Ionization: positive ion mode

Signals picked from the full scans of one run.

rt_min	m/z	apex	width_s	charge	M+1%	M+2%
4.86	1564.326	1.5e1	4	-	-	-
4.87	793.201	3.7e1	6	-	-	-
4.87	413.070	3.3e1	4	-	-	-
4.87	797.672	3.2e1	4	1	41	-
4.87	565.154	1.8e1	4	-	-	-
4.87	809.636	1.3e1	4	2	103	-
4.87	297.099	7.1e0	4	-	-	-
4.88	130.968	3.1e1	5	-	-	-
4.88	495.144	2.6e1	3	-	-	-
4.89	785.191	2.4e1	4	-	-	-
4.90	201.008	1.0e1	3	-	-	-
4.90	111.982	1.2e1	5	-	-	-
4.91	102.096	2.1e1	10	-	-	-
4.91	624.273	1.4e1	4	-	-	-
4.91	641.189	7.1e0	5	-	-	-
4.92	100.506	9.0e0	6	-	-	-
4.93	155.007	2.5e1	5	-	-	-
4.93	596.283	2.1e1	3	-	-	-
4.94	207.068	4.1e1	3	-	-	-
4.94	158.007	2.1e1	7	-	-	-
4.96	319.046	7.7e0	5	-	-	-
4.96	579.168	2.5e1	3	-	-	-
4.96	251.194	1.1e1	5	-	-	-
4.97	145.969	6.1e0	5	-	-	-
4.99	347.076	4.7e1	5	-	-	-
5.01	130.971	4.5e1	13	-	-	-
5.01	186.962	3.3e1	22	-	-	-
5.01	110.018	1.4e1	5	-	-	-
5.01	510.231	1.3e1	4	-	-	-
5.01	102.093	2.5e1	8	-	-	-
5.02	594.277	4.2e1	7	-	-	-
5.02	511.242	7.1e0	3	-	-	-
5.03	771.234	3.3e1	6	-	-	-
5.03	569.826	2.0e1	3	-	-	-
5.03	102.018	9.7e0	5	-	-	-
5.05	130.969	4.7e1	3	-	-	-
5.06	110.021	1.7e1	7	-	-	-
5.06	159.967	8.1e0	4	-	-	-
5.08	156.969	1.1e1	3	-	-	-
5.09	155.004	2.9e1	7	-	-	-
5.11	317.040	3.8e1	4	-	-	-
5.11	447.198	2.2e1	3	-	-	-
5.11	172.005	8.1e0	4	-	-	-
5.11	102.033	7.1e0	5	-	-	-
5.12	128.956	3.8e1	33	-	-	-
5.12	595.163	2.8e1	3	-	-	-
5.13	743.225	3.0e1	4	-	-	-
5.13	102.092	2.2e1	31	-	-	-
5.13	110.017	1.3e1	6	-	-	-
5.13	169.987	9.1e0	4	-	-	-
5.13	130.011	6.1e0	5	-	-	-
5.14	102.011	8.1e0	4	-	-	-
5.14	117.936	7.0e0	3	-	-	-
5.16	185.984	1.2e1	8	-	-	-
5.17	159.970	1.3e1	3	-	-	-
5.18	607.185	1.5e1	2	-	-	-
5.20	115.969	1.3e1	7	-	-	-
5.20	583.175	6.1e0	2	-	-	-
5.22	139.983	9.1e0	5	-	-	-
5.23	123.047	1.1e1	2	-	-	-
5.23	130.006	6.1e0	6	-	-	-
5.24	130.016	6.1e0	7	-	-	-
5.25	550.242	1.7e1	4	-	-	-
5.25	149.032	1.6e1	3	-	-	-
5.26	128.951	2.7e1	5	-	-	-
5.26	111.985	1.5e1	16	-	-	-
5.27	171.994	9.1e0	6	-	-	-
5.28	611.180	8.1e0	3	-	-	-
5.28	156.970	6.1e0	3	-	-	-
5.29	401.172	1.7e1	5	-	-	-
5.29	636.055	1.4e1	4	-	-	-
5.29	758.190	1.2e1	3	-	-	-
5.29	508.107	8.7e0	2	-	-	-
5.30	522.257	3.9e1	5	-	-	-
5.30	830.173	1.7e1	6	-	-	-
5.30	631.098	1.3e1	4	-	-	-
5.30	383.152	6.1e0	3	-	-	-
5.31	186.966	2.5e1	4	-	-	-
5.32	114.973	1.4e1	7	-	-	-
5.32	117.940	6.1e0	6	-	-	-
5.33	130.969	3.7e1	15	-	-	-
5.33	185.989	1.4e1	9	-	-	-
5.34	100.511	1.5e1	21	-	-	-
5.34	110.017	1.4e1	5	-	-	-
5.36	154.998	2.6e1	4	-	-	-
5.37	128.955	4.5e1	11	-	-	-
5.38	102.015	1.0e1	6	-	-	-
5.39	201.014	2.1e1	4	-	-	-
5.39	117.935	8.9e0	4	-	-	-
5.39	182.993	8.9e0	4	-	-	-
5.39	163.130	6.1e0	4	-	-	-
5.40	112.018	2.2e1	7	-	-	-
5.40	115.967	1.9e1	6	-	-	-
5.40	111.522	7.1e0	7	-	-	-
5.42	145.937	1.0e1	3	-	-	-
5.42	258.902	7.1e0	3	-	-	-
5.43	186.964	2.6e1	6	-	-	-
5.43	112.960	1.1e1	4	-	-	-
5.45	149.027	1.0e1	3	-	-	-
5.46	771.227	1.1e1	4	-	-	-
